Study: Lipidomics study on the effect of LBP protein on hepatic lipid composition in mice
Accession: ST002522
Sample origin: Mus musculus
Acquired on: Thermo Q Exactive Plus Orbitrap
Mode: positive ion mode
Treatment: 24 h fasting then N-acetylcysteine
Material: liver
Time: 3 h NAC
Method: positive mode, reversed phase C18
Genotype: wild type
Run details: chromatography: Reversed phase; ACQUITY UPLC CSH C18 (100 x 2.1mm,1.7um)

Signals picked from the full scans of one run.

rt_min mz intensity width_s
17.46 832.8103 4.5e6 6
17.46 914.8520 3.9e6 14
17.46 858.8262 3.6e6 5
17.46 1467.0033 1.7e6 71
17.46 1036.9240 1.2e6 7
17.48 998.9079 1.9e6 8
17.50 894.8450 7.2e6 5
17.50 972.8931 6.1e6 8
17.50 591.5706 2.6e6 5
17.50 942.8845 2.4e6 9
17.50 855.7383 1.1e6 86
17.50 1449.9742 5.1e5 25
17.50 1744.5468 4.7e5 26
17.52 838.8202 7.7e6 5
17.52 890.8528 7.5e6 7
17.52 916.8673 7.1e6 5
17.52 565.5540 3.5e6 5
17.52 919.8860 4.6e5 5
17.55 872.8397 1.1e6 7
17.55 992.9021 7.7e5 5
17.55 895.8060 3.9e5 12
17.57 912.8508 4.4e6 4
17.57 846.8254 2.0e6 7
17.57 1071.0024 9.9e5 7
17.57 820.8085 7.7e5 7
17.57 1056.9882 6.1e5 11
17.57 1209.0651 4.5e5 17
17.57 1135.9782 3.8e5 7
17.59 1012.9254 4.8e6 7
17.59 834.8255 4.3e6 10
17.59 1157.0401 3.5e6 8
17.59 1131.0239 2.9e6 8
17.59 1044.9886 1.4e6 7
17.59 1105.0089 1.3e6 8
17.59 1183.0527 1.3e6 11
17.59 965.8511 1.2e6 7
17.59 1030.9723 8.6e5 8
17.59 1161.9946 4.0e5 5
17.61 992.9556 2.9e6 5
17.61 607.5657 2.1e6 5
17.61 913.8141 2.0e6 5
17.61 978.9401 2.0e6 5
17.61 1018.9722 1.5e6 7
17.61 939.8326 1.2e6 5
17.61 991.8652 7.2e5 7
17.61 1005.9582 6.7e5 7
17.61 1038.9393 6.7e5 10
17.63 1098.0216 5.3e5 5
17.63 995.9175 4.6e5 9
17.65 968.8985 1.1e6 17
17.65 886.8576 1.1e6 7
17.65 877.7238 5.6e5 36
17.68 860.8414 3.5e6 7
17.68 835.8286 2.4e6 9
17.68 1127.0606 2.1e6 5
17.68 808.8099 1.3e6 7
17.68 1027.9438 3.5e5 7
17.70 918.8838 6.7e6 7
17.70 974.9083 3.8e6 8
17.70 970.9154 1.2e6 9
17.70 591.5705 8.0e5 5
17.70 901.8550 3.5e5 5
17.72 892.8691 7.8e6 5
17.72 944.9009 3.9e6 5
17.72 1000.9252 2.4e6 8
17.72 619.6024 1.3e6 5
17.72 923.8797 1.1e6 7
17.74 866.8529 3.8e6 5
17.74 593.5860 1.4e6 5
17.74 878.9152 8.3e5 24
17.74 1186.0717 7.0e5 17
17.74 879.8967 6.0e5 8
17.76 848.8384 1.9e6 8
17.76 874.8549 1.3e6 7
17.76 1160.0586 1.2e6 7
17.76 1134.0417 8.5e5 8
17.76 822.8255 7.4e5 7
17.79 1014.9411 3.9e6 8
17.79 1040.9546 1.0e6 5
17.79 853.7263 6.3e5 72
17.79 1073.0203 5.3e5 5
17.79 967.8591 3.7e5 8
17.79 996.9333 3.5e5 15
17.81 936.8911 6.1e6 5
17.81 862.8573 4.8e6 9
17.81 968.8611 4.3e5 13
17.81 966.9256 3.6e5 27
17.83 942.8476 7.3e5 104
17.85 888.8720 1.4e6 5
17.85 635.5433 5.6e5 79
17.85 907.7667 3.9e5 63
17.88 946.9161 6.6e6 6
17.88 1002.9401 1.3e6 7
17.88 836.8403 1.2e6 7
17.88 619.6027 1.1e6 7
17.88 1165.0759 5.8e5 7
17.88 1029.9606 4.4e5 6
17.88 271.2261 4.0e5 183
17.90 1066.9512 3.8e6 8
17.90 976.9244 1.6e6 7
17.90 973.9339 1.0e6 6
17.90 972.9319 9.9e5 7
17.90 1151.0428 9.2e5 7
17.92 920.8990 3.4e6 5
17.92 894.8845 1.8e6 4
17.94 876.8768 1.7e6 7
17.94 794.6869 3.9e5 15
17.97 1016.9570 2.0e6 7
17.97 1042.9712 1.0e6 8
17.97 850.8586 8.7e5 8
17.97 1069.9904 4.3e5 5
17.99 990.9400 3.0e6 7
17.99 863.7892 7.7e5 190
17.99 812.6543 6.3e5 82
17.99 611.5433 4.5e5 117
18.01 890.8871 2.9e6 8
18.03 1261.1703 1.2e6 4
18.03 916.9019 4.9e5 7
18.03 341.3042 4.6e5 194
18.05 974.9476 3.6e6 4
18.05 864.8724 1.3e6 7
18.08 1246.1600 1.0e6 4
18.08 1094.9832 5.5e5 8
18.08 1195.1015 3.6e5 5
18.12 1067.9558 2.4e6 5
18.12 1097.0209 1.3e6 4
18.12 1071.0043 1.1e6 5
18.12 904.9013 9.9e5 5
18.12 879.8970 7.0e5 11
18.12 1044.9889 6.6e5 7
18.12 793.6815 5.6e5 19
18.12 1050.9302 4.4e5 4
18.14 1123.0372 1.4e6 5
18.14 1018.9723 6.2e5 5
18.14 251.2000 5.7e5 212
18.19 862.7850 1.3e6 182
18.19 918.9193 7.8e5 8
18.19 1085.0191 6.1e5 6
18.21 892.9030 1.1e6 8
18.24 1066.9516 4.3e6 4
18.24 1093.9707 3.7e5 12
18.26 1151.0470 1.7e6 7
18.26 1073.0207 1.0e6 8
18.26 650.7161 4.0e5 8
18.26 972.8912 3.5e5 115
18.28 1125.0504 1.6e6 5
18.28 1099.0357 1.6e6 5
18.28 906.9212 7.3e5 5
18.28 301.2260 6.4e5 20
18.28 933.9348 5.4e5 7
18.28 932.9327 5.0e5 7
18.33 890.8161 1.5e6 170
18.35 920.9329 7.7e5 8
18.35 612.5551 7.2e5 170
18.35 279.2311 5.1e5 171
18.35 946.9482 4.8e5 7
18.39 896.7676 7.0e6 44
18.39 922.7832 6.0e6 5
18.39 846.7526 4.6e6 52
18.39 920.7697 4.0e6 5
18.39 870.7540 3.1e6 78
18.39 925.8027 3.0e6 91
18.39 764.5729 2.7e6 195
18.39 948.8001 2.4e6 5
18.39 946.7858 2.1e6 5
18.39 944.8628 1.5e6 52
18.39 820.7358 1.5e6 61
18.39 894.7527 1.4e6 7
18.39 636.5552 1.3e6 181
18.39 844.7382 1.2e6 48
18.39 951.8191 1.1e6 76
18.39 878.7339 9.9e5 27
18.39 944.7709 8.4e5 11
18.39 888.7989 7.3e5 82
18.39 916.8321 7.0e5 104
18.39 868.7395 6.8e5 11
18.39 818.7192 6.1e5 5
18.39 876.6994 5.7e5 172
18.39 880.7417 5.5e5 16
18.39 903.7389 5.4e5 22
18.39 943.8484 5.3e5 71
18.39 918.7510 4.8e5 44
18.39 876.7188 4.6e5 83
18.39 908.7752 4.5e5 12
18.39 980.8598 4.3e5 66
18.39 976.8325 4.3e5 12
18.39 969.8644 4.2e5 54
18.39 639.5747 4.1e5 23
18.39 888.7550 4.0e5 11
18.39 861.7781 3.9e5 15
18.39 971.8800 3.7e5 70
18.42 1399.3090 7.7e6 5
18.42 1127.0648 1.0e6 5
18.42 1101.0484 8.5e5 5
18.42 1153.0841 6.3e5 5
18.44 934.9498 3.9e5 7
18.50 301.2309 3.9e5 19
18.50 948.9647 3.6e5 5
18.55 1155.0960 4.8e5 12
18.55 384.3332 3.5e5 182
